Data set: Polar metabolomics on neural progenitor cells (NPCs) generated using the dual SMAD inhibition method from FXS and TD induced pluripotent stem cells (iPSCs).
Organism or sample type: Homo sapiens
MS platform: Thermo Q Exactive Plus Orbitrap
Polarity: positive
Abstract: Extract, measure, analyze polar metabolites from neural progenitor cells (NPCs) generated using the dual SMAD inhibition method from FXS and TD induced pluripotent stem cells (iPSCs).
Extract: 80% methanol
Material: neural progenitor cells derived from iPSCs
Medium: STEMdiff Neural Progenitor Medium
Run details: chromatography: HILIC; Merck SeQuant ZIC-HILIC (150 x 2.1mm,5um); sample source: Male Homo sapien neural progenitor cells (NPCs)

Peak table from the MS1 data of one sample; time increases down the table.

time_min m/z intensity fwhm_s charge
4.26 288.253 1.7e5 30 -
4.26 902.467 1.4e5 10 1
4.26 708.297 1.3e5 13 -
4.26 116.053 8.9e4 171 -
4.28 112.051 4.2e5 23 -
4.28 234.185 1.2e5 73 -
4.28 479.217 1.0e5 14 -
4.28 434.207 1.0e5 17 -
4.28 155.081 9.9e4 164 -
4.28 702.288 8.5e4 11 -
4.28 203.103 7.8e4 20 -
4.28 268.170 5.4e4 13 -
4.28 199.169 4.9e4 7 -
4.28 164.037 4.7e4 11 -
4.30 134.027 4.5e5 16 -
4.30 222.085 1.7e5 11 -
4.30 284.331 1.1e5 51 -
4.30 220.515 1.0e5 17 -
4.30 259.190 1.0e5 170 -
4.30 238.180 1.0e5 176 -
4.30 206.067 9.8e4 141 -
4.30 380.221 7.5e4 21 -
4.33 464.212 1.5e5 10 -
4.33 188.107 6.1e4 13 -
4.35 285.124 3.3e5 23 -
4.35 392.221 1.9e5 20 -
4.35 160.043 1.9e5 28 -
4.35 441.226 1.8e5 13 -
4.35 220.083 1.8e5 14 -
4.35 222.080 1.8e5 16 -
4.35 159.149 1.4e5 26 -
4.35 258.108 1.3e5 18 -
4.35 222.137 1.2e5 20 -
4.35 101.035 8.8e4 101 -
4.35 162.076 7.3e4 18 -
4.35 170.092 6.3e4 68 -
4.35 113.060 5.5e4 33 -
4.38 220.109 5.2e5 17 -
4.38 126.066 4.3e5 41 -
4.38 143.154 2.5e5 30 -
